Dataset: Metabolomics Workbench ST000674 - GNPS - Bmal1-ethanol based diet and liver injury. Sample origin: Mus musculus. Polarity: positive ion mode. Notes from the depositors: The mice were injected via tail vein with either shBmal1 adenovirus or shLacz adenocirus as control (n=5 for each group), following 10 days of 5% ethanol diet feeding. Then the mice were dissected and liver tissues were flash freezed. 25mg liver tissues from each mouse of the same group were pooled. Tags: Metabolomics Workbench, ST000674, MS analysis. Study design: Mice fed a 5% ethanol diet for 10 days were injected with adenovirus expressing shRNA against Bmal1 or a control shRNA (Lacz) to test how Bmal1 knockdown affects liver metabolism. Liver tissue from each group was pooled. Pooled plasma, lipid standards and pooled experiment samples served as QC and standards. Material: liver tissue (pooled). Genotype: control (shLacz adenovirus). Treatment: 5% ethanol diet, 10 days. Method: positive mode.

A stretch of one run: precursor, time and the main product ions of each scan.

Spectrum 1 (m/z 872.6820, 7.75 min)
814.631 → 100 | 872.679 → 26 | 184.073 → 12

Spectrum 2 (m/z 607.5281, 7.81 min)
589.574 → 100 | 589.517 → 88 | 607.531 → 60 | 262.251 → 27 | 339.291 → 22 | 325.277 → 21 | 327.290 → 13 | 263.256 → 13
337.278 → 11 | 559.562 → 7 | 251.255 → 6 | 249.240 → 6 | 280.258 → 5 | 313.268 → 4 | 250.249 → 4 | 271.269 → 3
245.225 → 3 | 590.451 → 2 | 571.563 → 2

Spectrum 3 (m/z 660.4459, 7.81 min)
339.290 → 100 | 625.516 → 57 | 643.530 → 50 | 313.273 → 40 | 361.275 → 20 | 287.237 → 17 | 341.307 → 11 | 269.227 → 11
203.180 → 6 | 337.273 → 5 | 387.293 → 4 | 359.262 → 4 | 658.445 → 3 | 199.149 → 3 | 187.151 → 3 | 295.240 → 3
257.244 → 3 | 171.118 → 2 | 147.118 → 2 | 175.149 → 2 | 201.166 → 2 | 161.131 → 2 | 265.254 → 2 | 314.279 → 2
259.241 → 2

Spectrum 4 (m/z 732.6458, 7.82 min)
591.571 → 100 | 184.074 → 14

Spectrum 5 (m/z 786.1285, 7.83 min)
767.657 → 100 | 605.606 → 42 | 184.074 → 36 | 264.269 → 24 | 768.657 → 23 | 265.272 → 16 | 587.594 → 11 | 604.606 → 7
606.611 → 6 | 623.615 → 6 | 589.606 → 3 | 282.280 → 2

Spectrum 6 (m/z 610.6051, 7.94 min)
575.501 → 100 | 313.275 → 35 | 339.288 → 33 | 337.273 → 25 | 311.258 → 24 | 593.517 → 8 | 265.252 → 4 | 577.528 → 4
263.233 → 3 | 575.558 → 2 | 237.220 → 2

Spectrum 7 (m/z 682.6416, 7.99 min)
88.114 → 100 | 339.289 → 92 | 664.622 → 80 | 340.291 → 50 | 647.548 → 46 | 665.446 → 37 | 665.545 → 31 | 604.537 → 29
383.296 → 27 | 496.265 → 26 | 647.567 → 25 | 265.249 → 24 | 665.472 → 22 | 609.395 → 21 | 646.610 → 18 | 191.106 → 17
88.077 → 16 | 282.274 → 15 | 605.546 → 14 | 409.302 → 14 | 497.267 → 13 | 337.291 → 11 | 603.534 → 10 | 59.063 → 9
151.076 → 8 | 203.174 → 8 | 553.357 → 8 | 609.421 → 7

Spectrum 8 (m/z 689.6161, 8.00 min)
672.564 → 100 | 654.553 → 96 | 339.290 → 37 | 340.293 → 33 | 390.309 → 24 | 389.306 → 17 | 315.267 → 9 | 316.271 → 8
298.263 → 4 | 297.259 → 4 | 203.178 → 2

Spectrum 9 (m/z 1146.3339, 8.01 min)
1146.319 → 100 | 355.071 → 15 | 371.102 → 15 | 429.087 → 13 | 445.119 → 12 | 1111.289 → 12 | 281.051 → 5 | 341.018 → 5
503.112 → 5 | 267.000 → 2 | 519.140 → 2 | 577.124 → 2 | 221.084 → 1 | 295.103 → 1 | 415.040 → 1 | 1095.269 → 1
207.034 → 1 | 741.191 → 1 | 223.060 → 1 | 593.129 → 1 | 297.088 → 1 | 297.076 → 1

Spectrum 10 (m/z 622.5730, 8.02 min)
604.539 → 100 | 340.294 → 56 | 339.291 → 37 | 263.256 → 4 | 530.504 → 3 | 262.253 → 3 | 264.263 → 3 | 266.258 → 3
265.254 → 3 | 586.586 → 2

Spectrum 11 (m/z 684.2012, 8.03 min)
684.202 → 100 | 429.087 → 24 | 341.018 → 23 | 355.072 → 12 | 221.085 → 7 | 207.034 → 4 | 281.048 → 4 | 400.985 → 3
295.104 → 3 | 339.288 → 2 | 266.999 → 2 | 147.068 → 2 | 445.128 → 1 | 667.479 → 1 | 73.049 → 1 | 324.994 → 1
489.061 → 1 | 415.048 → 1 | 474.998 → 1 | 563.064 → 1 | 667.534 → 1

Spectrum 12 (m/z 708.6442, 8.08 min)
708.645 → 100 | 88.114 → 44 | 673.579 → 8 | 339.290 → 5 | 88.078 → 4 | 648.446 → 4 | 690.650 → 3 | 603.590 → 2
336.189 → 2 | 675.471 → 2 | 621.606 → 2 | 691.572 → 2 | 691.615 → 2 | 184.073 → 1 | 495.272 → 1 | 435.316 → 1
367.325 → 1

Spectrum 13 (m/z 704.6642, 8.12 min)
704.665 → 100 | 184.075 → 15 | 59.065 → 12 | 603.537 → 6 | 407.321 → 5 | 687.579 → 4 | 644.511 → 3 | 628.591 → 3
84.046 → 3 | 449.373 → 2 | 229.181 → 2 | 380.274 → 2 | 135.115 → 2 | 161.138 → 2 | 405.306 → 2 | 628.643 → 2
571.467 → 2 | 291.265 → 1 | 449.353 → 1 | 306.232 → 1 | 109.102 → 1 | 669.562 → 1 | 646.629 → 1 | 628.580 → 1
628.617 → 1 | 610.591 → 1 | 599.495 → 1 | 185.067 → 1

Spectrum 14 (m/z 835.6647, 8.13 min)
835.662 → 100 | 776.593 → 21 | 652.599 → 12 | 184.074 → 4

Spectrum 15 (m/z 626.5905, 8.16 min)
591.534 → 100 | 339.291 → 49 | 327.291 → 48 | 353.306 → 10 | 313.275 → 9 | 609.545 → 8

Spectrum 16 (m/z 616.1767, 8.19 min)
616.177 → 100 | 557.167 → 13 | 250.252 → 3 | 498.157 → 2 | 264.270 → 1 | 498.130 → 1 | 268.257 → 1 | 598.594 → 1

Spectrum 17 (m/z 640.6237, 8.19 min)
605.542 → 100 | 340.294 → 38 | 622.614 → 31 | 341.297 → 29 | 339.290 → 21 | 623.554 → 10 | 282.280 → 4 | 300.288 → 3
604.603 → 3 | 342.311 → 3 | 604.540 → 2 | 338.278 → 2 | 264.270 → 2 | 318.302 → 2 | 603.538 → 2

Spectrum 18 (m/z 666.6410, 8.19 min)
631.557 → 100 | 648.628 → 41 | 649.567 → 32 | 395.317 → 25 | 341.300 → 20 | 340.294 → 19 | 367.287 → 17 | 575.502 → 15
342.309 → 15 | 365.298 → 13 | 364.293 → 13 | 343.312 → 9 | 339.289 → 9 | 366.310 → 7 | 363.290 → 6 | 547.472 → 5
630.617 → 4 | 369.322 → 4 | 282.279 → 4 | 368.325 → 4 | 290.256 → 3 | 300.291 → 3 | 264.269 → 3 | 629.548 → 3
338.278 → 3 | 318.300 → 3 | 289.253 → 2 | 337.276 → 2

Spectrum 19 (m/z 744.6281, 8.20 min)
744.622 → 100 | 603.532 → 31 | 184.073 → 18 | 575.496 → 1 | 341.312 → 1 | 643.524 → 1 | 629.555 → 1

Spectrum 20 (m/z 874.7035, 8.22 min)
816.648 → 100 | 184.074 → 12 | 603.461 → 6 | 575.503 → 5 | 601.519 → 3 | 577.518 → 2

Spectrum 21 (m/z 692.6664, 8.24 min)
657.575 → 100 | 675.581 → 88 | 340.292 → 28 | 392.324 → 19 | 339.290 → 18 | 421.331 → 16 | 393.327 → 16 | 341.298 → 15
368.324 → 15 | 364.294 → 14 | 573.487 → 12 | 369.328 → 11 | 365.296 → 11 | 59.064 → 10 | 395.316 → 8 | 367.320 → 8
363.286 → 7 | 391.323 → 7 | 577.530 → 5 | 337.271 → 5 | 338.278 → 5 | 394.338 → 5 | 674.651 → 4 | 318.288 → 4
656.573 → 3 | 601.528 → 3 | 300.277 → 3 | 437.355 → 3

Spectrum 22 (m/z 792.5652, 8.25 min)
651.534 → 100 | 792.555 → 53 | 184.073 → 33 | 734.573 → 11 | 185.077 → 9 | 603.535 → 5 | 186.078 → 4 | 782.557 → 3
760.610 → 3 | 521.418 → 2 | 493.383 → 2

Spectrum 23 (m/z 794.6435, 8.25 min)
794.648 → 100 | 653.543 → 11 | 184.073 → 9 | 521.384 → 7 | 575.504 → 5 | 523.401 → 5 | 497.381 → 4 | 495.374 → 4
495.405 → 3 | 264.270 → 2 | 745.599 → 1 | 603.539 → 1 | 759.641 → 1 | 759.665 → 1 | 453.356 → 1 | 736.585 → 1
577.520 → 1 | 777.637 → 1 | 605.533 → 1 | 339.283 → 1 | 777.605 → 1 | 651.526 → 1 | 614.615 → 1 | 776.630 → 1
735.537 → 1

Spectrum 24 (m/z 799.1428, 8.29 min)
780.676 → 100 | 184.075 → 96 | 787.660 → 80 | 799.141 → 41 | 788.609 → 40 | 760.598 → 36 | 784.585 → 35 | 780.562 → 35
796.631 → 31 | 762.601 → 28 | 618.613 → 18 | 782.549 → 18 | 783.572 → 18 | 653.591 → 16 | 788.644 → 13 | 697.550 → 13
497.385 → 11 | 781.690 → 10 | 790.628 → 9 | 786.581 → 9 | 787.587 → 9 | 656.549 → 8 | 185.073 → 7 | 183.061 → 6
264.270 → 5 | 796.554 → 4 | 763.616 → 4 | 763.643 → 4

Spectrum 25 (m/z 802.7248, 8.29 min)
184.073 → 100 | 185.076 → 38 | 784.677 → 15 | 800.117 → 5 | 125.000 → 5

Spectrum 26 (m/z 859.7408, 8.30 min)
801.684 → 100 | 184.073 → 20 | 385.275 → 3 | 386.278 → 3 | 475.372 → 2 | 718.622 → 2

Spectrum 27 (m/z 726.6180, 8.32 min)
726.619 → 100 | 577.517 → 89 | 409.333 → 14 | 605.553 → 14 | 453.358 → 6 | 339.288 → 5 | 313.275 → 5 | 381.303 → 5
709.583 → 4 | 579.540 → 3 | 355.277 → 2 | 644.534 → 2

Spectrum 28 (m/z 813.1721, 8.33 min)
794.687 → 100 | 632.634 → 47 | 795.689 → 45 | 264.269 → 36 | 184.073 → 24 | 633.638 → 17 | 614.623 → 14 | 650.643 → 7
615.628 → 4 | 265.271 → 4 | 282.279 → 4 | 651.649 → 3 | 616.641 → 3 | 801.688 → 2 | 252.270 → 2 | 602.619 → 2

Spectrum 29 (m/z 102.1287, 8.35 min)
102.129 → 100 | 60.048 → 69 | 58.069 → 19 | 74.099 → 13 | 60.085 → 11 | 72.084 → 3

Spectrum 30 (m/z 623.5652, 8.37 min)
605.605 → 100 | 264.270 → 37 | 265.273 → 31 | 587.597 → 14 | 282.281 → 6 | 283.284 → 5 | 341.305 → 5 | 575.594 → 4
252.270 → 4 | 339.291 → 4 | 253.272 → 3

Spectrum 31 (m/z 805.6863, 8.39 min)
805.693 → 100 | 506.394 → 19 | 184.073 → 17 | 505.389 → 11 | 788.642 → 6 | 185.076 → 4 | 604.547 → 4 | 186.079 → 3
664.630 → 2 | 746.483 → 2 | 622.485 → 2 | 532.408 → 2 | 600.501 → 1 | 574.504 → 1 | 787.699 → 1 | 770.640 → 1
531.413 → 1 | 602.518 → 1 | 187.082 → 1 | 764.605 → 1 | 663.618 → 1 | 590.503 → 1 | 746.601 → 1 | 600.534 → 1
745.534 → 1 | 124.999 → 1 | 386.282 → 1 | 630.541 → 1

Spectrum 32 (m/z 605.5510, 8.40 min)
605.557 → 100 | 264.270 → 17 | 265.273 → 15 | 587.597 → 5 | 282.280 → 2 | 283.284 → 2 | 252.269 → 2 | 575.596 → 1
253.272 → 1 | 341.363 → 1 | 603.618 → 1 | 340.357 → 1 | 267.270 → 1 | 95.087 → 1

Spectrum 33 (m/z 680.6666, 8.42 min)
381.301 → 100 | 575.504 → 63 | 409.332 → 61 | 603.535 → 24 | 407.316 → 16 | 383.317 → 13 | 547.473 → 6 | 663.558 → 5
59.063 → 5 | 265.253 → 5 | 435.345 → 3

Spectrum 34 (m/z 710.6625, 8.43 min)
88.114 → 100 | 605.610 → 34 | 623.608 → 19 | 265.273 → 14 | 264.272 → 11 | 692.649 → 11 | 89.116 → 8 | 587.599 → 8
693.602 → 7 | 604.601 → 6 | 586.601 → 5 | 88.078 → 5 | 692.535 → 5 | 282.275 → 4 | 662.519 → 3 | 692.620 → 2
644.581 → 2 | 341.296 → 2 | 605.649 → 2 | 339.280 → 2 | 326.303 → 2

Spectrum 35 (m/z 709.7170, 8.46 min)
709.717 → 100 | 88.114 → 36 | 604.602 → 22 | 622.610 → 8 | 264.268 → 6 | 59.064 → 3 | 586.594 → 3 | 670.611 → 2
707.451 → 2 | 165.092 → 2 | 282.284 → 1 | 692.593 → 1 | 632.603 → 1 | 632.639 → 1 | 604.539 → 1 | 576.511 → 1
576.487 → 1 | 691.614 → 1 | 340.288 → 1 | 650.637 → 1 | 622.648 → 1 | 410.339 → 1

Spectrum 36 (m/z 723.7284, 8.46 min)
723.731 → 100 | 604.602 → 77 | 102.129 → 40 | 264.269 → 35 | 622.610 → 30 | 606.612 → 21 | 605.607 → 12 | 632.631 → 10
586.587 → 10 | 74.101 → 9 | 663.465 → 8 | 663.511 → 7 | 101.110 → 7 | 265.272 → 7 | 370.361 → 7 | 706.633 → 6
632.607 → 5 | 100.115 → 5 | 252.266 → 5 | 624.628 → 5 | 705.673 → 5 | 631.628 → 5 | 59.064 → 4 | 624.612 → 4
650.631 → 4 | 408.363 → 3 | 282.278 → 3 | 60.084 → 3

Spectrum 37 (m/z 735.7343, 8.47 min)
735.735 → 100 | 88.114 → 37 | 630.618 → 25 | 184.073 → 11 | 648.629 → 10 | 264.269 → 5 | 185.077 → 2 | 612.604 → 1
612.634 → 1 | 733.388 → 1 | 282.283 → 1 | 600.611 → 1

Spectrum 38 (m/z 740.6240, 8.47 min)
740.631 → 100 | 599.500 → 90 | 577.520 → 64 | 395.353 → 36 | 705.585 → 13 | 467.372 → 11 | 313.276 → 11 | 722.684 → 11
723.602 → 11 | 423.346 → 11 | 722.705 → 8 | 311.233 → 7 | 118.126 → 5 | 723.569 → 5 | 339.296 → 4 | 385.270 → 4
381.293 → 3 | 441.354 → 3 | 591.535 → 3 | 605.603 → 3 | 682.582 → 3 | 579.539 → 3 | 355.292 → 3 | 293.312 → 3
705.645 → 2 | 680.485 → 2 | 361.271 → 2 | 449.375 → 2

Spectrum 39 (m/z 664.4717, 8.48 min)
629.548 → 100 | 341.309 → 26 | 339.287 → 26 | 646.643 → 26 | 365.306 → 14 | 647.553 → 13 | 363.291 → 10 | 337.274 → 9
608.403 → 8 | 367.328 → 8 | 647.577 → 7 | 647.609 → 6 | 367.313 → 6 | 552.328 → 6 | 135.083 → 5 | 647.528 → 4
496.277 → 4 | 495.270 → 4 | 271.249 → 4 | 608.376 → 3 | 184.078 → 3 | 263.244 → 3 | 264.273 → 3 | 313.273 → 3
647.692 → 3 | 365.329 → 2 | 646.606 → 2 | 617.173 → 2

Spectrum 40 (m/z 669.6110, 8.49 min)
634.576 → 100 | 669.613 → 43 | 369.328 → 14 | 341.297 → 13 | 340.293 → 12 | 368.325 → 10 | 370.332 → 8 | 652.586 → 7
632.569 → 6 | 342.300 → 5 | 339.291 → 5 | 633.573 → 5 | 367.321 → 4

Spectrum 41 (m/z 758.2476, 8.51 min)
184.074 → 100 | 281.052 → 84 | 503.108 → 62 | 429.089 → 43 | 341.019 → 39 | 355.071 → 27 | 415.038 → 23 | 221.085 → 17
147.066 → 10 | 207.033 → 8 | 326.967 → 6 | 295.106 → 6 | 267.000 → 4 | 369.127 → 3 | 475.005 → 3 | 125.000 → 3

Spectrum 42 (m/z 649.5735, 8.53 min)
631.622 → 100 | 262.254 → 24 | 263.257 → 18 | 613.612 → 14 | 264.270 → 8 | 265.273 → 7 | 280.265 → 3 | 601.613 → 3
281.268 → 3 | 250.253 → 2

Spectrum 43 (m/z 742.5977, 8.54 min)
742.605 → 100 | 601.519 → 20 | 725.608 → 18 | 397.332 → 17 | 707.597 → 10 | 395.351 → 8 | 387.289 → 5 | 469.332 → 4
367.322 → 3 | 623.503 → 3 | 313.257 → 2 | 421.332 → 2 | 627.537 → 2 | 311.237 → 2 | 415.318 → 2 | 341.293 → 2
625.522 → 1 | 651.536 → 1 | 441.305 → 1 | 293.224 → 1 | 443.354 → 1 | 339.295 → 1 | 707.512 → 1 | 689.504 → 1
295.241 → 1 | 201.164 → 1 | 215.179 → 1 | 599.508 → 1

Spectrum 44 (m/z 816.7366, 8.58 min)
184.073 → 100 | 185.076 → 40 | 798.694 → 18 | 125.001 → 7 | 814.090 → 6 | 86.098 → 3

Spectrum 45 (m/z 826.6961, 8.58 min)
815.700 → 100 | 808.703 → 89 | 646.650 → 39 | 184.074 → 39 | 778.611 → 23 | 264.269 → 17 | 654.616 → 13 | 628.643 → 11
816.704 → 10 | 664.659 → 5 | 767.601 → 5 | 630.650 → 2 | 252.269 → 2

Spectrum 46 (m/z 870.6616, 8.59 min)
870.670 → 100 | 197.080 → 18 | 853.637 → 16 | 812.616 → 8 | 184.073 → 5 | 807.592 → 5 | 237.112 → 2 | 835.617 → 1
263.128 → 1 | 783.560 → 1 | 135.117 → 1 | 576.508 → 1 | 163.147 → 1 | 203.178 → 1 | 535.374 → 1 | 189.164 → 1
217.197 → 1 | 601.504 → 1 | 821.624 → 1 | 121.101 → 1 | 147.116 → 1 | 573.484 → 1 | 149.134 → 1 | 161.133 → 1
251.130 → 1 | 467.315 → 1 | 789.588 → 1 | 231.100 → 1

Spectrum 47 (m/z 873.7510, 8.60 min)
815.702 → 100 | 873.749 → 25 | 184.074 → 17 | 786.602 → 5

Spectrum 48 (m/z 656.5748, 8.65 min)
656.582 → 100 | 621.573 → 59 | 439.379 → 30 | 383.316 → 27 | 411.346 → 18 | 495.440 → 13 | 467.408 → 10 | 523.470 → 10
356.328 → 7 | 639.577 → 7 | 340.295 → 6 | 591.378 → 5 | 341.297 → 5 | 357.328 → 5 | 355.318 → 5 | 551.506 → 4
620.575 → 3 | 579.336 → 3 | 339.292 → 3 | 309.043 → 3 | 639.434 → 2 | 549.294 → 2 | 621.406 → 1 | 183.174 → 1
281.016 → 1

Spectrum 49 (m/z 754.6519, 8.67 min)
754.652 → 100 | 577.518 → 72 | 605.549 → 18 | 437.366 → 13 | 118.123 → 11 | 579.532 → 8 | 549.488 → 7 | 453.354 → 6
481.386 → 6 | 613.520 → 5 | 339.294 → 5 | 184.073 → 4 | 523.479 → 4 | 313.272 → 3 | 551.499 → 3 | 737.609 → 3
578.516 → 3 | 619.609 → 2 | 119.127 → 2 | 381.296 → 2 | 571.476 → 2 | 409.369 → 2 | 719.589 → 2 | 719.623 → 2
409.335 → 2 | 619.633 → 2 | 695.481 → 2 | 695.452 → 2

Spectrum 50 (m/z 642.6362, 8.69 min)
642.633 → 100 | 607.562 → 32 | 341.304 → 9 | 625.573 → 5 | 313.274 → 4 | 369.337 → 4 | 342.306 → 3 | 343.313 → 3
594.611 → 2 | 340.301 → 2 | 605.570 → 2 | 339.291 → 2 | 624.633 → 2 | 624.614 → 1 | 607.602 → 1

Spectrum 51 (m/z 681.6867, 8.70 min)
646.586 → 100 | 618.619 → 65 | 636.628 → 24 | 264.269 → 15 | 382.341 → 11 | 339.290 → 10 | 340.294 → 10 | 664.599 → 10
664.454 → 9 | 381.334 → 8 | 600.605 → 8 | 384.354 → 8 | 383.352 → 7 | 338.279 → 6 | 250.252 → 5 | 337.270 → 5
367.322 → 4 | 578.528 → 4 | 408.321 → 3 | 368.326 → 3 | 407.320 → 3 | 382.302 → 2 | 354.312 → 2 | 353.306 → 2
